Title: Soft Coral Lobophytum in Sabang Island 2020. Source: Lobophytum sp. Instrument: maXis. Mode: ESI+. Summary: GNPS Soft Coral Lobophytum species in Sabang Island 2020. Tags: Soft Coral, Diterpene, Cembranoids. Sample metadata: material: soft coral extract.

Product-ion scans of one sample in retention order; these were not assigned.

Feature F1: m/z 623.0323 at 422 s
-----
- {289.9308, 5}
- {329.9491, 4}
- {331.9422, 9}
- {351.9513, 7}
- {393.9630, 17}
- {413.9709, 9}
- {415.9656, 8}
- {455.9837, 15}
- {457.9773, 4}
- {475.9899, 18}
- {477.9856, 28}
- {540.0037, 81}
- {541.0079, 9}
- {558.0142, 23}
- {623.0323, 100}
-----

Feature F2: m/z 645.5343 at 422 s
-----
- {104.0759, 14}
- {262.2379, 10}
- {264.2537, 72}
- {265.2554, 12}
- {280.2502, 28}
- {281.2531, 7}
- {327.2176, 11}
- {341.1982, 7}
- {500.4808, 15}
- {501.4823, 7}
- {502.4965, 90}
- {503.4974, 36}
- {518.4905, 16}
- {520.5055, 100}
- {521.5107, 42}
- {522.5125, 8}
- {642.5616, 11}
- {643.4351, 31}
-----

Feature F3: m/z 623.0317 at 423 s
-----
- {289.9314, 5}
- {331.9432, 7}
- {351.9507, 5}
- {393.9641, 14}
- {413.9710, 9}
- {415.9664, 7}
- {455.9837, 11}
- {475.9912, 14}
- {477.9855, 28}
- {540.0042, 71}
- {541.0086, 9}
- {558.0147, 21}
- {623.0318, 100}
-----

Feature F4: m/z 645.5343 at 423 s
-----
- {104.0764, 6}
- {262.2383, 9}
- {264.2546, 74}
- {265.2558, 15}
- {280.2509, 29}
- {325.2039, 7}
- {327.2166, 8}
- {341.1974, 7}
- {500.4776, 14}
- {502.4951, 88}
- {503.4982, 36}
- {518.4886, 19}
- {519.4970, 6}
- {520.5066, 100}
- {521.5090, 36}
- {522.5160, 10}
- {642.5569, 10}
- {643.4345, 13}
-----

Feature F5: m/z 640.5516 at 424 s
-----
- {84.9946, 10}
- {177.1416, 7}
- {195.1531, 6}
- {262.2383, 5}
- {264.2541, 8}
- {280.2502, 6}
- {297.1929, 17}
- {298.1993, 5}
- {325.2033, 12}
- {327.2173, 4}
- {339.1849, 9}
- {341.1971, 4}
- {500.4783, 9}
- {501.4811, 4}
- {502.4948, 14}
- {518.4921, 7}
- {520.5071, 15}
- {640.5532, 100}
-----

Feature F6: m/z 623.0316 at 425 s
-----
- {289.9309, 4}
- {325.2029, 29}
- {331.9441, 7}
- {351.9497, 7}
- {393.9636, 17}
- {413.9692, 10}
- {415.9646, 9}
- {455.9827, 16}
- {457.9782, 4}
- {475.9887, 16}
- {477.9857, 30}
- {478.9872, 4}
- {540.0036, 82}
- {541.0072, 11}
- {558.0134, 28}
- {623.0321, 100}
-----

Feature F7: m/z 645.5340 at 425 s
-----
- {262.2393, 14}
- {264.2543, 80}
- {265.2582, 17}
- {280.2497, 33}
- {281.2544, 7}
- {341.1994, 9}
- {343.1812, 7}
- {500.4785, 16}
- {501.4831, 7}
- {502.4948, 98}
- {503.4987, 38}
- {518.4910, 17}
- {520.5068, 100}
- {521.5091, 38}
- {522.5126, 10}
- {642.4207, 6}
- {642.5580, 10}
- {643.4335, 23}
-----

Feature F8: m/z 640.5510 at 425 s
-----
- {84.9947, 11}
- {177.1418, 4}
- {195.1554, 5}
- {262.2393, 6}
- {264.2544, 14}
- {267.2532, 4}
- {280.2505, 6}
- {297.1941, 21}
- {298.1952, 3}
- {325.2027, 11}
- {339.1813, 9}
- {500.4792, 8}
- {501.4807, 4}
- {502.4957, 13}
- {518.4939, 8}
- {520.5054, 13}
- {638.5389, 4}
- {640.5505, 100}
-----

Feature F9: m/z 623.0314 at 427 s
-----
- {289.9296, 5}
- {325.2027, 7}
- {331.9436, 8}
- {351.9507, 6}
- {393.9639, 12}
- {413.9709, 10}
- {415.9670, 8}
- {455.9824, 11}
- {457.9774, 4}
- {475.9891, 16}
- {477.9846, 27}
- {540.0047, 73}
- {541.0059, 8}
- {558.0146, 21}
- {623.0320, 100}
-----

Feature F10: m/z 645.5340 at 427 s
-----
- {262.2389, 9}
- {264.2544, 81}
- {265.2578, 22}
- {280.2505, 31}
- {497.1940, 6}
- {500.4788, 15}
- {501.4810, 7}
- {502.4952, 100}
- {503.4997, 36}
- {504.5000, 8}
- {518.4900, 19}
- {520.5059, 100}
- {521.5080, 42}
- {522.5139, 10}
- {627.5206, 6}
- {642.4202, 7}
- {642.5578, 15}
- {643.4325, 29}
-----

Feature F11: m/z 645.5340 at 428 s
-----
- {262.2386, 10}
- {264.2539, 77}
- {265.2573, 18}
- {280.2503, 31}
- {281.2545, 8}
- {325.2024, 7}
- {327.2183, 10}
- {341.1979, 7}
- {497.1938, 12}
- {500.4774, 15}
- {502.4956, 100}
- {503.4988, 37}
- {518.4911, 15}
- {520.5059, 94}
- {521.5095, 40}
- {522.5144, 12}
- {642.5572, 12}
- {643.4330, 25}
-----

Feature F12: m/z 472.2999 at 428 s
-----
- {145.0762, 4}
- {161.1098, 3}
- {171.0947, 3}
- {184.0518, 4}
- {311.2795, 3}
- {313.1971, 4}
- {331.2050, 5}
- {351.2078, 3}
- {369.3494, 3}
- {412.2764, 65}
- {413.2809, 19}
- {469.3524, 3}
- {469.4427, 6}
- {472.2993, 100}
-----

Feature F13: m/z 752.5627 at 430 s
-----
- {121.0723, 5}
- {133.0742, 6}
- {147.0925, 7}
- {149.1082, 4}
- {157.0790, 4}
- {203.1593, 13}
- {269.2125, 8}
- {294.3031, 9}
- {307.2880, 9}
- {361.2649, 100}
- {362.2681, 23}
- {392.2853, 23}
- {393.2888, 7}
- {466.3239, 4}
- {513.3386, 5}
- {611.5370, 10}
- {749.5778, 10}
- {750.5848, 4}
-----

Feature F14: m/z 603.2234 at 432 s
-----
- {482.2051, 7}
- {483.2149, 8}
- {484.1847, 5}
- {497.1955, 4}
- {498.2025, 52}
- {499.2083, 66}
- {500.2139, 22}
- {501.2200, 6}
- {520.2095, 8}
- {525.1930, 5}
- {526.1960, 9}
- {527.2058, 75}
- {528.2087, 25}
- {529.1910, 10}
- {543.1987, 10}
- {544.2053, 13}
- {545.2148, 4}
- {603.2234, 100}
-----

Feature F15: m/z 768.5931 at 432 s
-----
- {184.0524, 100}
- {185.0561, 9}
- {485.2842, 37}
- {486.2896, 10}
- {768.5927, 8}
-----

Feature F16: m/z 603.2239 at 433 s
-----
- {482.2074, 7}
- {483.2120, 9}
- {484.1929, 5}
- {498.2025, 58}
- {499.2086, 71}
- {500.2150, 33}
- {501.2229, 9}
- {520.2068, 8}
- {525.1904, 6}
- {526.1979, 11}
- {527.2056, 79}
- {528.2084, 32}
- {529.1910, 15}
- {530.1960, 5}
- {543.1998, 11}
- {544.2089, 14}
- {545.2114, 6}
- {603.2238, 100}
-----

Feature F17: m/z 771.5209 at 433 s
-----
- {184.0523, 100}
- {185.0559, 6}
- {485.2844, 32}
- {486.2879, 10}
- {768.5931, 7}
- {769.5989, 4}
- {771.5213, 23}
-----

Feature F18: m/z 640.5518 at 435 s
-----
- {84.9942, 13}
- {144.0767, 3}
- {177.1419, 4}
- {195.1544, 6}
- {262.2385, 5}
- {264.2552, 5}
- {267.2537, 3}
- {280.2491, 3}
- {297.1945, 19}
- {298.1971, 4}
- {325.2037, 5}
- {339.1845, 5}
- {500.4828, 4}
- {502.4987, 8}
- {518.4930, 5}
- {520.5050, 6}
- {638.5406, 3}
- {640.5519, 100}
-----

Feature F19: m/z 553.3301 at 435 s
-----
- {121.0365, 35}
- {121.0731, 32}
- {133.0744, 48}
- {143.0598, 26}
- {157.0768, 46}
- {169.0781, 30}
- {171.0942, 32}
- {181.0797, 28}
- {183.0943, 26}
- {195.0961, 28}
- {196.1043, 45}
- {197.1118, 32}
- {209.1127, 36}
- {211.1300, 100}
- {225.1450, 26}
- {237.1469, 29}
- {319.1954, 60}
- {553.3296, 88}
-----

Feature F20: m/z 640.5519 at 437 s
-----
- {84.9944, 13}
- {144.0755, 4}
- {177.1422, 5}
- {195.1539, 7}
- {262.2386, 5}
- {264.2546, 6}
- {280.2504, 6}
- {285.2672, 3}
- {297.1936, 25}
- {298.1965, 5}
- {325.2026, 7}
- {339.1812, 6}
- {500.4805, 7}
- {502.4958, 10}
- {518.4909, 7}
- {520.5056, 7}
- {637.3864, 4}
- {640.5515, 100}
-----

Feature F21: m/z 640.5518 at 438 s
-----
- {84.9941, 12}
- {97.0683, 3}
- {144.0753, 2}
- {177.1418, 7}
- {195.1550, 6}
- {262.2397, 6}
- {264.2522, 7}
- {280.2498, 4}
- {285.2652, 3}
- {297.1939, 23}
- {298.1961, 6}
- {325.2038, 7}
- {339.1844, 5}
- {500.4843, 7}
- {502.4949, 9}
- {518.4916, 6}
- {520.5038, 9}
- {640.5516, 100}
-----

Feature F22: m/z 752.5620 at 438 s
-----
- {107.0544, 6}
- {119.0560, 6}
- {121.0725, 7}
- {133.0749, 4}
- {184.0516, 7}
- {203.1615, 12}
- {269.2132, 9}
- {294.3010, 9}
- {307.2878, 18}
- {361.2640, 100}
- {362.2690, 28}
- {392.2869, 35}
- {393.2876, 8}
- {611.5338, 12}
- {612.5478, 4}
- {749.5809, 9}
- {750.5911, 7}
-----

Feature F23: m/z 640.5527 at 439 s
-----
- {84.9945, 10}
- {144.0779, 2}
- {177.1421, 5}
- {195.1550, 7}
- {262.2383, 4}
- {264.2544, 6}
- {280.2531, 3}
- {285.2639, 3}
- {297.1942, 19}
- {298.1985, 4}
- {325.2000, 4}
- {339.1842, 4}
- {500.4800, 6}
- {502.4951, 7}
- {518.4895, 5}
- {520.5067, 7}
- {638.5325, 2}
- {640.5517, 100}
-----

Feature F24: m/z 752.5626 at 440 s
-----
- {119.0569, 5}
- {133.0730, 6}
- {175.1247, 4}
- {184.0530, 5}
- {203.1598, 12}
- {269.2135, 5}
- {294.3046, 12}
- {307.2886, 15}
- {361.2653, 100}
- {362.2686, 28}
- {392.2863, 27}
- {393.2880, 7}
- {611.5393, 11}
- {612.5437, 5}
- {749.5812, 8}
- {750.5942, 5}
-----

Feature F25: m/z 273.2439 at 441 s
-----
- {81.0355, 41}
- {93.0372, 45}
- {95.0534, 56}
- {105.0397, 24}
- {107.0550, 100}
- {109.0712, 68}
- {119.0576, 31}
- {121.0731, 68}
- {123.0888, 41}
- {133.0734, 24}
- {135.0903, 45}
- {147.0922, 26}
- {149.1077, 71}
- {161.1088, 43}
- {163.1247, 85}
- {177.1425, 44}
- {203.1604, 29}
- {217.1788, 25}
-----

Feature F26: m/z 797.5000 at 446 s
-----
- {104.0761, 9}
- {184.0523, 100}
- {185.0563, 6}
- {467.2716, 10}
- {499.3554, 5}
- {797.5000, 18}
-----

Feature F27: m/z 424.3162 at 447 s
-----
- {109.0199, 1}
- {136.0470, 5}
- {137.0509, 1}
- {150.0641, 5}
- {178.0990, 2}
- {206.1331, 2}
- {220.1491, 4}
- {248.1841, 1}
- {276.2183, 1}
- {290.2327, 1}
- {346.2986, 2}
- {360.3148, 14}
- {361.3184, 3}
- {409.2927, 2}
- {422.3017, 1}
- {424.3160, 100}
-----

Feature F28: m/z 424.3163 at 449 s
-----
- {109.0191, 1}
- {136.0471, 8}
- {137.0527, 1}
- {148.0490, 1}
- {150.0640, 5}
- {178.0981, 3}
- {206.1330, 2}
- {220.1490, 3}
- {248.1844, 1}
- {276.2148, 1}
- {290.2333, 1}
- {346.3000, 2}
- {358.2962, 1}
- {360.3146, 16}
- {361.3194, 4}
- {409.2912, 3}
- {422.3009, 4}
- {424.3156, 100}
-----

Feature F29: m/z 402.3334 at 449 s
-----
- {108.0177, 11}
- {151.0501, 4}
- {338.3320, 100}
- {339.3354, 22}
-----

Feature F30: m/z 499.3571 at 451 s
-----
- {122.9510, 1}
- {137.0315, 1}
- {209.0599, 1}
- {237.0962, 1}
- {237.1277, 1}
- {245.0907, 1}
- {249.0936, 1}
- {261.1399, 1}
- {305.0934, 1}
- {330.1716, 1}
- {341.1375, 2}
- {341.1714, 1}
- {367.3064, 3}
- {485.3309, 1}
- {496.3054, 1}
- {497.2693, 2}
- {497.3493, 6}
- {499.3569, 100}
-----

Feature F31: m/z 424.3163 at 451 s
-----
- {109.0716, 2}
- {136.0464, 6}
- {145.0765, 3}
- {147.0577, 2}
- {150.0641, 6}
- {159.0925, 2}
- {171.0942, 2}
- {178.0970, 3}
- {184.0528, 2}
- {188.9952, 2}
- {346.3019, 3}
- {360.3148, 15}
- {361.3158, 3}
- {364.1687, 2}
- {409.2919, 3}
- {421.3978, 2}
- {422.3044, 3}
- {424.3159, 100}
-----

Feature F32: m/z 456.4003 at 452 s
-----
- {84.9944, 63}
- {85.9981, 5}
- {144.0773, 11}
- {295.2859, 3}
- {397.3252, 12}
- {398.3304, 6}
- {456.3996, 100}
-----

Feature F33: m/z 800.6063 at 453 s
-----
- {104.0765, 20}
- {132.0748, 7}
- {178.0853, 3}
- {184.0524, 65}
- {185.0558, 8}
- {467.2731, 9}
- {468.2732, 3}
- {797.4976, 9}
- {797.6261, 4}
- {798.5065, 8}
- {798.5950, 12}
- {800.6068, 100}
-----

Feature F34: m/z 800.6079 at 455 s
-----
- {104.0759, 19}
- {132.0752, 8}
- {184.0524, 60}
- {185.0554, 9}
- {186.0591, 3}
- {467.2738, 4}
- {468.2761, 3}
- {797.5015, 6}
- {797.6321, 4}
- {798.5033, 4}
- {798.5891, 10}
- {800.6064, 100}
-----

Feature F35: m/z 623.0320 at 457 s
-----
- {289.9294, 6}
- {331.9446, 7}
- {351.9511, 6}
- {393.9630, 15}
- {413.9716, 10}
- {415.9651, 10}
- {455.9828, 14}
- {457.9774, 4}
- {475.9902, 15}
- {477.9851, 29}
- {478.9910, 4}
- {540.0047, 80}
- {541.0062, 10}
- {558.0153, 23}
- {621.3954, 4}
- {623.0321, 100}
-----

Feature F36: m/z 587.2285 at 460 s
-----
- {455.2181, 3}
- {456.2265, 2}
- {481.1978, 2}
- {482.2054, 4}
- {483.2157, 12}
- {484.2195, 8}
- {485.2252, 3}
- {499.2115, 2}
- {500.2159, 2}
- {511.2092, 14}
- {512.2136, 6}
- {527.2050, 11}
- {528.2083, 4}
- {543.2371, 14}
- {544.2397, 5}
- {545.2506, 2}
- {584.5024, 3}
- {587.2274, 100}
-----

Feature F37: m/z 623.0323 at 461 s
-----
- {331.9423, 8}
- {351.9512, 6}
- {393.9634, 14}
- {413.9702, 11}
- {415.9678, 9}
- {455.9851, 14}
- {457.9818, 5}
- {475.9914, 15}
- {477.9857, 32}
- {540.0039, 78}
- {541.0084, 9}
- {558.0155, 24}
- {621.3926, 5}
- {623.0312, 100}
-----

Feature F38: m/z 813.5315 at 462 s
-----
- {184.0524, 7}
- {467.2728, 4}
- {527.2958, 53}
- {528.2994, 18}
- {529.3008, 3}
- {813.5312, 100}
-----

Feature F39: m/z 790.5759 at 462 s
-----
- {86.0628, 5}
- {146.9568, 37}
- {184.0520, 40}
- {585.5250, 20}
- {586.5283, 7}
- {607.5070, 31}
- {608.5087, 13}
- {609.5094, 4}
- {731.5007, 100}
- {732.5041, 48}
- {733.5088, 11}
- {788.6047, 6}
- {790.5739, 58}
-----

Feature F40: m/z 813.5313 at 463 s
-----
- {184.0520, 16}
- {467.2720, 5}
- {527.2961, 67}
- {528.2994, 22}
- {529.2986, 4}
- {813.5304, 100}
-----

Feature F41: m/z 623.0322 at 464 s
-----
- {289.9302, 6}
- {290.9181, 4}
- {291.9249, 4}
- {331.9442, 8}
- {351.9496, 5}
- {353.9427, 5}
- {393.9648, 18}
- {413.9716, 13}
- {415.9671, 11}
- {455.9831, 17}
- {457.9789, 5}
- {475.9888, 17}
- {477.9868, 27}
- {478.9785, 4}
- {540.0051, 80}
- {541.0076, 8}
- {558.0145, 24}
- {623.0323, 100}
-----

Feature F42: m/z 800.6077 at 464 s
-----
- {104.0762, 20}
- {132.0745, 8}
- {178.0862, 2}
- {184.0524, 45}
- {185.0549, 6}
- {797.5070, 2}
- {797.6298, 4}
- {798.5112, 2}
- {798.5927, 10}
- {800.6077, 100}
-----

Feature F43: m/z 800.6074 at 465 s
-----
- {104.0760, 23}
- {132.0747, 10}
- {178.0854, 2}
- {184.0523, 50}
- {185.0558, 6}
- {797.5260, 2}
- {797.6306, 4}
- {798.5949, 11}
- {800.6061, 100}
-----

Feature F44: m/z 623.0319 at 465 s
-----
- {269.9228, 4}
- {289.9295, 5}
- {290.9151, 4}
- {331.9440, 8}
- {351.9512, 6}
- {353.9462, 4}
- {393.9633, 14}
- {395.9605, 5}
- {413.9702, 9}
- {415.9654, 10}
- {455.9835, 14}
- {457.9780, 4}
- {475.9906, 16}
- {477.9851, 32}
- {540.0030, 78}
- {541.0060, 9}
- {558.0160, 24}
- {623.0322, 100}
-----

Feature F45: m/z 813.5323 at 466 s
-----
- {184.0525, 33}
- {467.2740, 6}
- {509.2861, 7}
- {527.2952, 100}
- {528.3002, 33}
- {529.3013, 7}
- {795.5173, 4}
- {811.5115, 5}
- {813.5303, 81}
-----

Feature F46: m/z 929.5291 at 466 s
-----
- {307.2164, 1}
- {387.2805, 1}
- {405.1342, 1}
- {491.2565, 1}
- {653.3123, 8}
- {654.3167, 2}
- {679.3305, 5}
- {680.3369, 2}
- {731.5024, 1}
- {767.4735, 2}
- {790.5805, 1}
- {791.5814, 1}
- {926.5599, 1}
- {926.7025, 2}
- {927.5258, 1}
- {927.5806, 1}
- {927.7302, 1}
- {929.5285, 100}
-----

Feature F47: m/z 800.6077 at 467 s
-----
- {104.0760, 20}
- {105.0799, 2}
- {132.0751, 7}
- {184.0525, 42}
- {185.0557, 5}
- {797.6288, 4}
- {798.5934, 9}
- {800.6078, 100}
-----

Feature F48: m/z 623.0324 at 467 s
-----
- {331.9423, 8}
- {351.9503, 7}
- {393.9648, 14}
- {395.9587, 4}
- {413.9716, 11}
- {415.9662, 9}
- {455.9822, 14}
- {457.9778, 4}
- {475.9900, 15}
- {477.9849, 32}
- {540.0044, 75}
- {541.0048, 8}
- {558.0144, 24}
- {623.0319, 100}
-----

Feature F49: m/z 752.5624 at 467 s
-----
- {95.0530, 6}
- {104.0758, 5}
- {105.0383, 5}
- {121.0740, 6}
- {133.0747, 6}
- {147.0924, 5}
- {184.0520, 8}
- {203.1599, 12}
- {294.3047, 9}
- {307.2895, 13}
- {361.2650, 100}
- {362.2689, 27}
- {392.2858, 25}
- {393.2896, 6}
- {611.5385, 12}
- {749.4730, 5}
- {749.5811, 17}
- {750.5880, 9}
-----

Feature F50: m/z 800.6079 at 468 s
-----
- {104.0762, 21}
- {132.0756, 9}
- {184.0523, 46}
- {185.0564, 5}
- {797.6282, 5}
- {798.5914, 9}
- {800.6071, 100}
-----

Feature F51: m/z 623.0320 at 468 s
-----
- {269.9234, 3}
- {289.9280, 3}
- {331.9440, 7}
- {351.9500, 5}
- {353.9466, 3}
- {393.9632, 14}
- {413.9696, 9}
- {415.9665, 8}
- {455.9828, 11}
- {475.9911, 14}
- {477.9846, 27}
- {540.0036, 77}
- {541.0045, 8}
- {558.0159, 24}
- {623.0319, 100}
-----

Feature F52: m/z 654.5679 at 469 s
-----
- {84.9945, 18}
- {144.0751, 3}
- {219.1909, 2}
- {237.2029, 3}
- {239.2217, 3}
- {241.1305, 2}
- {257.2331, 3}
- {275.2465, 2}
- {337.1668, 3}
- {339.1841, 4}
- {339.2440, 14}
- {340.2490, 2}
- {341.1989, 2}
- {353.1959, 2}
- {355.1780, 3}
- {398.3192, 3}
- {652.5521, 24}
- {654.5673, 100}
-----

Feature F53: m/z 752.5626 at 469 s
-----
- {104.0757, 8}
- {119.0573, 6}
- {133.0747, 6}
- {135.0914, 6}
- {171.0938, 5}
- {184.0515, 11}
- {203.1608, 11}
- {269.2126, 6}
- {294.3036, 11}
- {307.2900, 10}
- {330.2686, 6}
- {361.2655, 100}
- {362.2677, 23}
- {392.2863, 32}
- {393.2895, 7}
- {611.5369, 7}
- {749.5794, 20}
- {750.5828, 14}
-----

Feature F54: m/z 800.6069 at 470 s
-----
- {104.0757, 22}
- {132.0757, 8}
- {184.0523, 41}
- {185.0559, 4}
- {797.6245, 4}
- {798.5918, 8}
- {800.6074, 100}
-----

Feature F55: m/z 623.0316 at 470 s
-----
- {125.9642, 4}
- {289.9307, 5}
- {331.9441, 8}
- {351.9517, 7}
- {353.9469, 4}
- {393.9628, 17}
- {413.9690, 11}
- {415.9668, 10}
- {455.9838, 14}
- {457.9777, 5}
- {475.9886, 19}
- {477.9853, 29}
- {540.0042, 79}
- {541.0063, 9}
- {558.0151, 25}
- {623.0323, 100}
-----

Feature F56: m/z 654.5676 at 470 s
-----
- {84.9946, 15}
- {109.0706, 2}
- {144.0774, 4}
- {219.1914, 3}
- {237.2052, 3}
- {239.2208, 4}
- {255.1449, 2}
- {257.2328, 4}
- {269.1608, 2}
- {339.1832, 4}
- {339.2426, 15}
- {340.2449, 2}
- {341.2002, 4}
- {355.1797, 3}
- {396.3051, 2}
- {398.3221, 4}
- {652.5515, 25}
- {654.5679, 100}
-----

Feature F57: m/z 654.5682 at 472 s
-----
- {84.9944, 20}
- {85.9982, 1}
- {109.0702, 1}
- {144.0763, 4}
- {157.0258, 2}
- {219.1915, 2}
- {237.2051, 4}
- {239.2210, 2}
- {257.2323, 3}
- {275.2464, 2}
- {339.1812, 3}
- {339.2434, 14}
- {340.2458, 2}
- {341.1975, 2}
- {355.1819, 2}
- {398.3210, 3}
- {652.5539, 20}
- {654.5675, 100}
-----

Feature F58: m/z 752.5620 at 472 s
-----
- {119.0566, 4}
- {131.0582, 4}
- {133.0744, 5}
- {147.0899, 5}
- {184.0522, 11}
- {203.1608, 8}
- {269.2131, 6}
- {294.3034, 13}
- {307.2887, 11}
- {361.2652, 100}
- {362.2688, 23}
- {392.2859, 30}
- {393.2915, 7}
- {467.2729, 13}
- {611.5377, 8}
- {749.4775, 5}
- {749.5740, 20}
- {750.5850, 14}
-----

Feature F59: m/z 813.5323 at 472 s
-----
- {184.0524, 97}
- {185.0545, 9}
- {467.2718, 6}
- {509.2856, 7}
- {527.2961, 100}
- {528.2995, 36}
- {529.3004, 10}
- {591.4916, 5}
- {759.5378, 5}
- {794.6125, 6}
- {795.6030, 5}
- {810.6049, 5}
- {811.5126, 11}
- {813.5300, 85}
-----

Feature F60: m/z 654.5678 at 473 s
-----
- {84.9946, 16}
- {109.0715, 2}
- {144.0775, 3}
- {217.1779, 2}
- {237.2050, 3}
- {239.2216, 2}
- {257.2310, 3}
- {283.1817, 2}
- {339.1815, 3}
- {339.2433, 15}
- {340.2445, 2}
- {341.1994, 2}
- {355.1784, 3}
- {355.2098, 2}
- {396.3036, 2}
- {398.3198, 3}
- {652.5519, 19}
- {654.5676, 100}
-----
